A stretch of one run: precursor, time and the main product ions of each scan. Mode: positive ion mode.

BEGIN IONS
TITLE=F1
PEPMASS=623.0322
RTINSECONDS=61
125.9925 4
289.9428 8
290.9276 4
291.9379 4
329.9551 4
331.9539 15
351.9603 9
352.9427 4
353.9536 6
373.9637 4
393.9696 25
395.9638 4
413.9753 17
415.9732 12
455.9857 22
457.9831 6
475.9913 25
477.9886 41
540.0057 100
541.0066 12
558.0178 35
623.0312 98
END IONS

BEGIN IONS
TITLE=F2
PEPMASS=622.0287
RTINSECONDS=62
204.9741 1
287.9481 1
289.9411 1
290.9292 1
291.9375 1
329.9567 1
331.9532 2
351.9596 2
353.9554 1
373.9633 1
393.9697 4
413.9770 2
415.9715 3
455.9873 3
457.9853 1
475.9923 5
477.9894 7
478.9839 1
540.0054 16
541.0074 2
558.0159 6
622.0289 100
END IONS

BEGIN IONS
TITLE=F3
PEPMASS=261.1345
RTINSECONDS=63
103.0570 10
110.0664 8
115.0898 6
120.0606 8
120.0833 8
130.0646 6
142.0487 10
144.0542 6
152.1137 9
158.0153 7
171.1145 7
183.0699 9
184.0986 9
187.1173 9
198.1118 32
206.0668 6
211.1209 7
225.9395 7
227.1384 7
246.9613 8
257.0796 9
261.1306 100
END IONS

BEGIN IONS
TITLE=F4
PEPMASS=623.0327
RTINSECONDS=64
269.9350 6
287.9475 5
289.9417 10
291.9372 4
331.9533 13
333.9508 4
349.9648 5
351.9596 9
353.9524 5
373.9623 5
393.9689 27
413.9739 16
415.9706 16
455.9875 20
457.9842 6
475.9928 23
477.9887 36
478.9858 5
540.0054 100
541.0077 12
558.0168 36
623.0322 95
END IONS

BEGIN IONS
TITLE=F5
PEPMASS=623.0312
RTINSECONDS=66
125.9919 4
269.9340 6
287.9462 4
289.9407 6
290.9282 4
291.9368 5
331.9521 12
351.9583 10
353.9526 5
393.9694 26
413.9740 14
415.9713 13
455.9875 20
457.9846 7
475.9924 22
477.9878 44
478.9893 5
540.0061 100
541.0089 13
558.0175 34
559.0149 4
623.0317 96
END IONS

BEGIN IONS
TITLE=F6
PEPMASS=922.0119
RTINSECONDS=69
144.0823 2
175.0325 6
206.9980 2
217.1110 2
266.8736 2
274.0828 2
332.0192 2
359.1947 2
372.1390 2
526.1110 2
544.9737 3
565.9681 2
622.0225 5
657.9824 2
677.9829 4
678.9776 2
789.8786 2
827.1541 2
883.4131 2
892.7932 2
919.2899 2
922.0120 100
END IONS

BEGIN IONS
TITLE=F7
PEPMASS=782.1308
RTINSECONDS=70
144.0807 100
145.0837 15
161.1066 7
622.0305 13
623.0356 3
END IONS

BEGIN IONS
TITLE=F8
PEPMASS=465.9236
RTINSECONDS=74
114.0201 4
120.0806 7
127.0325 100
128.0373 17
129.0277 10
129.0440 9
141.0496 15
144.0789 5
156.0526 5
157.0448 6
185.0364 15
191.1144 4
195.1152 4
202.0629 46
214.0833 5
221.1270 7
262.8640 13
264.8671 33
265.8724 5
266.8661 12
463.9233 7
465.9204 19
END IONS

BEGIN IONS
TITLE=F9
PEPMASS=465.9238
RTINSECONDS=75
127.0317 100
128.0375 22
130.0343 3
130.0517 4
139.0344 5
141.0476 20
156.0607 4
157.0450 10
158.0787 3
171.0712 5
185.0372 14
201.0567 8
202.0651 70
203.0669 9
235.1175 5
262.8719 22
264.8665 23
265.8762 5
266.8673 10
279.1300 4
463.9243 8
465.9283 17
END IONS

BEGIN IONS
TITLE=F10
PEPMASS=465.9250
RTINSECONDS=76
109.0779 5
120.0775 8
127.0324 100
128.0386 27
129.0266 7
129.0491 9
129.1010 5
141.0465 18
156.0645 5
157.0430 5
173.1349 8
185.0387 20
202.0277 4
202.0635 86
203.0701 5
223.1033 4
262.8675 24
264.8667 36
265.8703 8
266.8644 15
463.9277 11
465.9288 29
END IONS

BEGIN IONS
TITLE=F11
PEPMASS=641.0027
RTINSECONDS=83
213.0332 10
240.0897 11
241.0985 12
254.1009 11
274.1350 12
312.0958 12
326.1700 12
328.1634 11
341.2147 13
359.1259 10
431.0193 14
454.1474 10
507.1360 12
510.0146 12
560.2048 13
601.9232 10
602.0222 100
603.0179 28
603.9589 11
641.0067 37
END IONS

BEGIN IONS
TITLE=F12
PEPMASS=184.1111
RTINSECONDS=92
103.0550 23
105.0705 100
106.0723 10
END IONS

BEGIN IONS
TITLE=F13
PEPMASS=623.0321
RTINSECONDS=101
269.9353 5
287.9457 4
289.9431 7
291.9375 4
329.9565 4
331.9510 10
333.9475 4
351.9576 8
353.9545 5
393.9682 25
395.9644 4
413.9762 17
415.9706 15
455.9851 20
457.9790 6
475.9906 22
477.9879 38
478.9843 4
540.0048 100
541.0080 12
558.0153 34
623.0310 90
END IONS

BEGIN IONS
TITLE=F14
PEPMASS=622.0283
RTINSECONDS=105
269.9374 1
287.9466 1
289.9433 1
290.9255 1
291.9403 1
329.9577 1
331.9530 2
351.9605 2
353.9557 1
373.9633 1
393.9701 4
413.9759 2
415.9720 2
455.9865 4
457.9831 1
475.9945 4
477.9899 7
478.9882 1
540.0071 15
541.0098 2
558.0179 6
622.0303 100
END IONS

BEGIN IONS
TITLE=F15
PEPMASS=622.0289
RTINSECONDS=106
269.9364 1
289.9403 1
290.9256 1
291.9375 1
311.9483 1
329.9579 1
331.9545 2
351.9595 2
353.9563 1
373.9612 1
393.9706 4
413.9762 3
415.9717 2
455.9877 3
457.9849 1
475.9947 4
477.9890 6
478.9877 1
540.0063 16
541.0107 2
558.0176 5
622.0302 100
END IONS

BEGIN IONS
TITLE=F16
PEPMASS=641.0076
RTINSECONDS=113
129.1087 5
136.0712 5
167.0527 5
184.1232 5
198.0893 6
295.1337 6
368.1969 6
406.2437 4
427.2352 4
455.9918 8
457.1278 4
495.1943 5
518.0063 13
562.0069 5
602.0261 100
603.0142 12
622.0209 9
622.0728 5
END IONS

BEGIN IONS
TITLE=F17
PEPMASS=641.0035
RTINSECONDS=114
142.9383 9
147.9581 9
185.0851 10
187.0718 19
192.0835 10
213.1258 12
275.0755 10
334.9318 8
347.0244 10
492.9812 9
494.8365 9
511.1524 9
516.2813 11
538.0079 10
540.0089 12
582.0001 12
601.9009 9
602.0180 100
603.0150 22
604.0317 9
637.9690 17
641.0118 21
END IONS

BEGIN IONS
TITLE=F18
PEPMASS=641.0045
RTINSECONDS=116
157.0823 7
169.0974 10
171.1528 8
182.0279 7
182.0819 7
228.1251 6
230.1640 6
248.1476 7
269.1316 6
269.8242 6
329.9536 8
391.9567 6
397.0968 6
397.1932 6
425.1155 6
478.1007 6
540.0200 12
582.0013 8
601.9594 11
602.0245 100
603.0468 6
604.0337 8
END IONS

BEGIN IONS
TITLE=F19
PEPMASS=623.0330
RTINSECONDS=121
287.9456 6
289.9412 8
290.9254 6
291.9377 6
329.9569 4
331.9515 14
351.9582 10
353.9541 5
373.9620 7
393.9678 26
395.9649 5
413.9749 15
415.9693 15
455.9843 21
457.9826 7
475.9909 28
477.9859 42
540.0031 100
541.0054 13
558.0134 37
559.0107 4
623.0303 93
END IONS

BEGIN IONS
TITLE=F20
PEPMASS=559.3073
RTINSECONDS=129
133.0595 19
165.1385 9
169.1333 10
173.0533 9
183.1478 10
185.0907 11
185.1615 100
186.1632 14
187.1080 49
201.1217 15
202.0818 12
213.1576 60
214.1604 15
215.1042 21
227.1106 9
231.0609 23
244.1275 12
248.0898 37
316.1604 10
329.1280 9
347.1569 15
371.2046 8
END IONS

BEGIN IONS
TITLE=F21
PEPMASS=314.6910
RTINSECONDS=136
112.0894 18
115.0904 13
116.0745 13
128.1055 14
140.0811 8
156.1045 6
157.0978 10
172.1068 19
173.1263 100
174.1289 10
175.1208 9
197.1020 30
198.1055 6
199.1733 7
201.1204 10
209.1413 6
213.1178 10
214.1284 8
215.1149 9
232.1379 10
255.1417 16
296.1650 12
END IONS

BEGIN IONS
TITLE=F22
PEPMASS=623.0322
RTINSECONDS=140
125.9916 4
269.9360 5
287.9466 4
289.9435 5
290.9259 4
331.9524 11
351.9584 9
353.9548 6
393.9692 23
413.9747 15
415.9704 12
455.9860 19
457.9819 7
475.9931 21
477.9869 36
478.9840 5
540.0044 100
541.0063 12
558.0165 33
623.0317 96
END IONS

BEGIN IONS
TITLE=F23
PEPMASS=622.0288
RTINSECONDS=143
269.9362 1
287.9457 1
289.9422 2
290.9283 1
329.9576 1
331.9520 2
333.9467 1
351.9591 2
353.9559 1
373.9624 1
393.9701 4
395.9631 1
413.9752 3
415.9724 2
455.9864 3
457.9826 1
475.9936 4
477.9875 6
540.0053 16
541.0070 2
558.0151 5
622.0286 100
END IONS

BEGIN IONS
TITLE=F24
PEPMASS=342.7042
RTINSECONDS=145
110.0728 12
129.1048 9
130.0507 15
132.1028 10
136.0766 10
138.0632 13
173.0896 11
184.0965 13
185.1030 23
187.1030 10
197.0927 9
199.1771 18
211.1463 23
213.0852 13
225.1661 10
226.1152 9
227.0991 16
245.1132 25
253.1641 100
254.1658 33
270.1919 98
313.1787 9
END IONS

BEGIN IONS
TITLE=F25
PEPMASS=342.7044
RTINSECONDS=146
129.1045 7
130.0676 11
166.0563 7
175.1075 7
175.1214 7
183.1484 9
185.1039 19
187.1047 11
200.1376 6
201.1267 6
211.1104 7
211.1432 15
226.1182 8
227.1025 12
228.1724 7
245.1107 52
253.1649 100
254.1669 19
256.1713 8
270.1915 87
271.1950 14
284.1686 11
END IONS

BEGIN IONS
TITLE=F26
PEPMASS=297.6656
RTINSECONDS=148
110.0720 42
116.0714 8
129.1008 10
156.0775 15
166.0616 39
169.1329 27
176.0809 31
194.0910 13
204.0758 8
213.9841 8
215.9788 8
221.1032 100
222.1080 10
235.1178 12
239.1139 20
240.1157 6
249.0967 69
250.0889 17
263.1130 54
267.1081 73
268.1171 12
288.1837 6
END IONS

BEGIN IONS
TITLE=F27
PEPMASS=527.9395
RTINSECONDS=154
102.0576 5
110.0722 4
127.0322 7
129.1033 5
136.0752 4
139.0332 4
141.1011 4
167.0283 8
185.0382 100
185.1633 5
186.0364 8
186.0851 4
199.1075 4
203.1039 5
204.0937 4
213.1231 4
229.1550 23
231.0970 10
262.8705 16
264.8680 24
266.8658 14
300.1907 4
END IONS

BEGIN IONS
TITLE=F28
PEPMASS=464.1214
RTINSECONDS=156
110.0704 15
120.0795 33
133.0518 15
136.0750 18
148.0595 16
185.1643 17
187.1450 19
201.1221 21
205.0815 17
295.1258 16
303.0886 61
304.0741 33
332.0646 36
345.0994 19
349.0959 73
350.0970 18
351.0921 16
373.0927 52
390.0883 17
419.0998 100
420.0997 17
421.1002 28
END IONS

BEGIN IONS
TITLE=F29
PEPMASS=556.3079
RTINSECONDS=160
110.0723 13
120.0816 10
129.1007 15
133.0607 17
136.0732 15
147.0736 10
155.0848 14
182.0807 11
183.1098 12
185.1636 26
186.1227 22
187.0694 10
201.1273 12
207.1093 11
212.0964 14
213.0868 30
214.1173 38
217.0870 11
230.1138 100
231.1112 20
245.0758 11
343.1977 13
END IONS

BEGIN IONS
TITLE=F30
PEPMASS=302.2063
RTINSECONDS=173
120.0823 16
129.1017 7
130.0684 5
132.1006 7
143.1180 100
144.1174 5
159.1140 3
166.0588 4
170.0702 3
181.0946 3
185.1071 9
189.1227 13
195.0844 4
196.0736 3
201.1212 4
211.1082 4
213.1004 17
215.1276 12
241.0982 17
242.0998 7
243.1105 3
284.1220 3
END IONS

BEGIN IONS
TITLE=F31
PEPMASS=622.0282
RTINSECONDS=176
269.9362 1
289.9394 1
290.9252 1
291.9356 1
329.9590 1
331.9503 2
333.9487 1
351.9575 1
353.9539 1
393.9679 4
395.9604 1
413.9728 2
415.9710 2
455.9855 3
457.9862 1
475.9910 4
477.9871 6
478.9880 1
540.0039 16
541.0071 2
558.0150 6
622.0277 100
END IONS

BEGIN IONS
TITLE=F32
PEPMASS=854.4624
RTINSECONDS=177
183.1487 18
211.1448 27
215.1391 17
230.1121 29
297.1891 11
302.1341 16
325.1859 100
326.1758 21
344.1801 18
396.2216 10
397.2122 12
415.2192 34
440.2498 83
441.2479 18
511.2860 10
512.2736 12
597.3643 9
625.3550 10
722.3586 12
723.3834 10
739.3900 23
740.3934 14
END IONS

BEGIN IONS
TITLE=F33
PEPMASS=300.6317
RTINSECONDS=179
110.0706 86
116.0714 44
120.0793 24
129.1037 21
140.0786 13
143.1181 43
155.0830 13
156.0727 16
166.0854 14
173.0945 30
185.1694 14
193.0923 18
215.1370 14
234.0841 16
241.1092 100
248.1041 24
261.1025 13
263.1167 87
264.1190 56
286.0957 18
292.1415 19
299.1064 18
END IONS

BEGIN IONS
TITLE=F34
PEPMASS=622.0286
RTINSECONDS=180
287.9482 1
289.9422 1
290.9286 1
291.9380 1
329.9594 1
331.9528 2
333.9483 1
351.9586 2
353.9552 1
373.9647 1
393.9709 3
395.9655 1
413.9760 2
415.9722 2
455.9868 3
457.9812 1
475.9922 4
477.9886 6
540.0060 15
541.0074 2
558.0172 5
622.0294 100
END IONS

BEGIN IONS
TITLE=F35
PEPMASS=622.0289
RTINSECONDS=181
269.9359 1
289.9428 1
331.9533 2
333.9476 1
351.9586 1
352.9443 1
353.9544 1
373.9611 1
391.9725 1
393.9699 4
395.9632 1
413.9763 2
415.9728 2
455.9870 4
457.9814 1
475.9938 4
477.9888 6
478.9862 1
540.0065 16
541.0096 2
558.0172 5
622.0291 100
END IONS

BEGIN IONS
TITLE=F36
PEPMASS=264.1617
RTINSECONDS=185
101.0422 7
102.0569 21
105.0015 23
105.0344 8
109.1024 9
110.0696 7
111.1174 8
120.0855 10
127.0855 8
130.0638 12
134.0254 100
135.0191 7
136.0152 8
136.0448 14
146.0608 13
148.0524 7
148.0764 12
180.1041 18
181.0810 7
218.1179 8
232.1068 13
233.1201 8
END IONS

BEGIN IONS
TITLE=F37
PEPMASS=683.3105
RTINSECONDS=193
167.0831 21
173.0912 100
185.0733 12
195.0765 21
201.1211 12
217.1320 18
229.1184 15
235.1185 55
244.1308 17
249.0995 24
270.1024 16
336.1273 42
360.1513 29
393.1626 19
431.1949 25
490.2168 47
491.2187 17
561.2570 24
562.2535 17
622.0255 14
633.2749 66
634.2783 22
END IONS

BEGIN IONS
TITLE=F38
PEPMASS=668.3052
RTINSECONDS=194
167.0810 25
173.0918 100
195.0745 12
221.1020 9
235.1168 35
244.1296 22
249.0943 24
256.1103 15
270.1072 11
306.1206 25
306.1559 12
391.2079 11
393.1693 9
419.1982 10
464.2474 10
490.2191 33
491.2210 11
561.2543 23
562.2576 8
603.2685 45
604.2666 18
622.0278 19
END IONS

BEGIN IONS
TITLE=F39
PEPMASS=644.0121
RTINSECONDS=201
120.0796 48
121.0824 37
136.0766 41
147.0761 33
155.0778 56
185.1674 36
187.1505 45
197.1273 36
199.1770 63
201.1239 55
213.0863 34
215.1395 44
229.1155 63
284.1230 71
287.1411 94
300.1561 71
300.1914 59
398.1614 52
415.2161 100
475.2245 65
588.3137 38
602.0278 92
END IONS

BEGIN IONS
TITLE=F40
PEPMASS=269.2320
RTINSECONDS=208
109.0333 8
113.0747 7
122.0633 9
126.1038 100
127.1107 7
130.0651 8
143.1272 14
146.9509 10
155.1221 9
157.0672 7
167.1262 8
189.0719 7
202.0666 7
218.1971 7
241.8457 10
249.8454 9
251.8448 15
254.1148 11
255.0800 7
266.8610 7
267.1121 8
269.2337 55
END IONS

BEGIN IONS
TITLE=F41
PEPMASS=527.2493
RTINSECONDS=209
110.0718 69
120.0816 100
136.0803 8
143.1176 10
157.0748 30
159.0901 18
171.1514 8
183.0490 15
185.0718 50
185.1286 8
186.0741 9
195.0884 12
199.1802 11
201.1245 17
202.0834 10
227.1741 13
269.1328 15
322.1299 16
371.1752 8
399.1770 9
400.2614 11
509.2506 8
END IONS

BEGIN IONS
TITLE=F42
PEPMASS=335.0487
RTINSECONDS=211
101.0876 4
103.0423 3
105.0699 4
113.0591 3
115.1240 3
126.0655 4
128.0818 100
130.0647 5
143.0261 6
149.0277 4
202.0838 4
207.9759 26
208.1046 4
209.9769 11
224.0920 3
229.1612 3
239.0072 4
242.1146 3
254.1139 17
255.1118 5
258.1297 4
333.0287 4
END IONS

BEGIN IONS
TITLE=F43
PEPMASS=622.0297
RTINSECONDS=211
269.9377 1
287.9460 1
289.9432 1
290.9272 1
291.9392 1
311.9474 1
331.9529 2
351.9593 1
353.9557 1
373.9641 1
393.9703 4
413.9765 2
415.9717 3
455.9878 4
457.9854 1
475.9933 4
477.9903 6
540.0065 16
541.0055 2
558.0175 5
559.0209 1
622.0296 100
END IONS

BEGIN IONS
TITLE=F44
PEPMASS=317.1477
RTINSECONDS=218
106.0675 9
120.0677 5
120.0830 7
132.0810 7
134.0595 29
135.0681 12
136.0771 10
148.0760 77
149.0830 16
166.0860 54
167.0901 4
174.0858 6
176.0718 21
178.0744 4
180.9683 5
188.1097 4
194.0813 100
195.0836 8
229.1342 13
255.1086 4
257.1295 9
271.1448 5
END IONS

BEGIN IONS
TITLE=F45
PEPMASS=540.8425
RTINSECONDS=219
110.0722 20
116.0724 13
120.0827 31
129.1001 15
197.0963 12
197.1323 21
199.1803 22
201.1220 19
203.1362 41
215.1365 12
219.1483 14
227.1780 23
239.1481 28
246.0768 14
256.1194 18
262.8688 23
284.1241 100
352.2322 12
454.3497 17
482.3500 14
486.2580 12
538.3812 22
END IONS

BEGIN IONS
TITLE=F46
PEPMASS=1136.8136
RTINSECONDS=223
141.1023 7
197.1278 18
213.0892 10
240.1325 11
312.1553 23
1108.0162 6
1111.5427 7
1112.0176 9
1112.0583 9
1112.3586 12
1119.7413 9
1131.8198 7
1132.1121 6
1132.1958 7
1132.3483 7
1132.5059 7
1132.7218 8
1133.4817 7
1133.6263 7
1133.7272 10
1135.2988 10
1136.8076 100
END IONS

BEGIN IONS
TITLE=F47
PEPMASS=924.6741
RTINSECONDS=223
120.0770 7
129.1021 11
185.0754 4
186.0703 4
201.1258 3
204.0850 3
260.1365 4
279.1661 4
443.6924 3
622.0308 4
813.3753 3
870.6115 3
900.3231 4
915.9197 4
917.2431 4
920.7053 3
921.4386 4
921.9071 3
922.0121 100
922.8740 3
923.0209 22
924.6809 13
END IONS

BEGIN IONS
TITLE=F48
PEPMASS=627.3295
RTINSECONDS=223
101.0711 6
116.0720 7
120.0790 5
136.0741 11
155.0812 7
187.0716 6
193.0979 33
197.1272 6
212.1032 12
215.1343 6
221.0910 18
263.1024 9
266.1071 6
283.1426 9
302.1327 6
335.1298 10
432.1904 6
542.0161 8
622.0357 7
623.0315 7
624.0369 100
625.0420 17
END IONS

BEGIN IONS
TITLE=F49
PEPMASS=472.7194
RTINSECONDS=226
100.0242 6
116.0693 17
120.0823 31
130.0473 8
173.1276 9
185.0681 12
199.1798 35
201.1200 8
207.1198 7
209.1272 41
210.1254 10
213.0631 8
213.1241 100
214.1273 13
215.1373 7
227.1749 13
237.1271 10
256.1434 7
265.0962 7
282.1236 47
283.1289 8
429.1919 16
END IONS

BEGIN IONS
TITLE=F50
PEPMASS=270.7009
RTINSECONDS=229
95.0956 47
106.0642 87
118.0688 50
120.0828 89
130.0654 72
131.0746 39
132.0824 54
135.0710 100
135.1024 40
144.0825 69
145.0828 52
149.1206 46
158.0934 41
168.1275 78
183.0846 60
188.1245 40
228.1764 95
230.1897 80
231.1970 42
242.1638 56
247.1759 46
270.7050 37
END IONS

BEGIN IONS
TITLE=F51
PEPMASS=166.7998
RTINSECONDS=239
106.0662 100
107.0538 6
107.0728 17
113.0551 6
117.0570 9
118.0645 12
119.0665 7
120.0836 8
121.0872 7
124.0854 9
130.0630 24
131.0708 7
132.0797 41
133.0809 9
134.0974 32
137.0686 6
144.0801 6
146.0952 23
148.1130 27
149.1170 12
162.1270 33
163.1304 7
END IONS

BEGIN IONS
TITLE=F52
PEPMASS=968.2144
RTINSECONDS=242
102.0760 6
120.0817 6
136.0754 6
143.0801 6
187.1441 12
201.1235 7
203.1012 100
204.1047 9
211.1460 8
216.1050 6
581.7620 6
621.2906 6
642.8851 7
910.1794 11
910.4647 8
910.6745 10
910.9548 6
927.4584 7
942.4168 6
964.4191 6
965.5972 6
968.2126 41
END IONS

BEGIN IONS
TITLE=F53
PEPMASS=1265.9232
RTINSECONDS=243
238.1789 3
415.2118 3
644.0225 6
873.9360 3
920.9723 2
1017.0999 3
1017.3478 3
1017.7507 3
1056.2277 3
1087.9902 2
1163.7683 3
1164.2114 2
1174.8413 3
1190.9370 3
1245.8976 5
1254.7949 3
1257.8746 3
1258.8704 3
1261.6235 3
1263.9413 5
1264.0969 3
1265.9187 100
END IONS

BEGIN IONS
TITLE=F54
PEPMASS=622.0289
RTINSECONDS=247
269.9359 1
287.9484 1
289.9428 1
290.9282 1
331.9543 2
333.9492 1
351.9605 1
353.9562 1
393.9707 4
395.9704 1
413.9769 3
415.9734 2
455.9883 3
457.9897 1
475.9955 4
477.9904 7
478.9897 1
540.0085 16
541.0119 2
558.0187 6
559.0223 1
622.0296 100
END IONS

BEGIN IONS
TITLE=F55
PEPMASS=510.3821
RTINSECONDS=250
118.0640 2
133.0870 1
218.1898 2
230.1895 42
231.1922 7
281.2010 20
282.2070 4
283.2157 1
510.3828 100
END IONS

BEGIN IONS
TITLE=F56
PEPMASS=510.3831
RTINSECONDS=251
120.0789 1
218.1871 2
230.1896 47
231.1939 8
232.1925 1
281.2000 23
282.2014 4
283.2070 1
510.3828 100
END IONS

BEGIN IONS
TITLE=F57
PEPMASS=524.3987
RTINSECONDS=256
106.0673 2
230.1893 40
231.1920 7
244.2046 3
281.2002 2
293.1987 2
295.2151 12
296.2203 2
335.2455 4
377.2912 1
522.3837 10
524.3980 100
END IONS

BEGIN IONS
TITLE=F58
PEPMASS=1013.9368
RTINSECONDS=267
120.0806 15
375.2173 12
1002.4603 10
1002.6724 25
1002.8783 9
1002.9285 22
1003.1563 11
1003.4391 10
1003.9035 15
1005.4843 9
1009.4362 22
1009.6821 45
1009.8796 16
1009.9536 100
1010.1143 16
1010.2029 58
1010.4429 50
1010.6983 28
1010.9478 26
1011.1895 17
1011.4488 10
1013.9308 97
END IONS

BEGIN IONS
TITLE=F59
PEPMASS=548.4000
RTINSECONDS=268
117.0574 1
118.0655 2
129.0638 1
132.0821 4
160.1110 1
193.0909 1
229.1201 1
230.1902 23
231.1951 3
251.1453 1
268.2051 41
269.2072 8
281.2000 20
282.2083 3
293.2070 1
295.2152 1
319.2172 4
329.1310 1
335.2574 2
442.2631 1
494.0068 1
548.4009 100
END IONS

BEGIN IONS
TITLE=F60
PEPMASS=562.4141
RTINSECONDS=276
95.0877 1
123.1191 1
130.0634 1
133.0842 1
172.1101 1
227.9616 1
229.9654 2
243.1879 1
244.2053 1
268.1554 1
268.2053 43
269.2072 9
295.2145 13
296.2182 2
373.2594 2
541.3612 1
560.3986 6
562.4144 100
END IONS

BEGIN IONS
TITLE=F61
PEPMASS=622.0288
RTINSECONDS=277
269.9361 1
289.9426 1
290.9261 1
291.9389 1
331.9519 2
333.9483 1
351.9590 1
353.9552 1
373.9609 1
393.9678 3
395.9684 1
413.9750 2
415.9712 2
455.9866 3
457.9837 1
475.9925 4
477.9887 6
478.9855 1
540.0047 15
541.0090 2
558.0168 5
622.0287 100
END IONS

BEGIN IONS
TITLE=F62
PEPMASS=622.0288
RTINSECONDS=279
269.9365 1
289.9431 1
290.9236 1
291.9394 1
329.9580 1
331.9532 2
351.9593 2
353.9537 1
373.9640 1
393.9691 4
395.9671 1
413.9765 3
415.9722 2
455.9867 4
457.9850 1
475.9927 4
477.9883 6
478.9935 1
540.0052 17
541.0052 2
558.0176 5
622.0292 100
END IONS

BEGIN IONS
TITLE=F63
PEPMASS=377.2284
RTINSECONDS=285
109.0643 4
110.0690 3
120.0781 4
121.0629 2
131.0927 2
145.0639 3
145.1017 3
159.0800 3
179.0759 4
183.1225 3
185.0966 2
195.1569 3
197.1044 4
200.1287 17
208.0109 2
219.0800 3
265.1026 3
295.1174 2
325.1484 2
359.2202 3
375.2108 4
377.2268 100
END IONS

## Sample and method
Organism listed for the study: Coral
Instrument: Q Exactive
Study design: Non-targeted metabolomics of coral fractions separated into mitochondria and algal symbiont organelle preparations. Samples include whole coral, mitochondrial and symbiont fractions, some at several time points (T1, T2, T4, T16).
Title: Coral Organelles
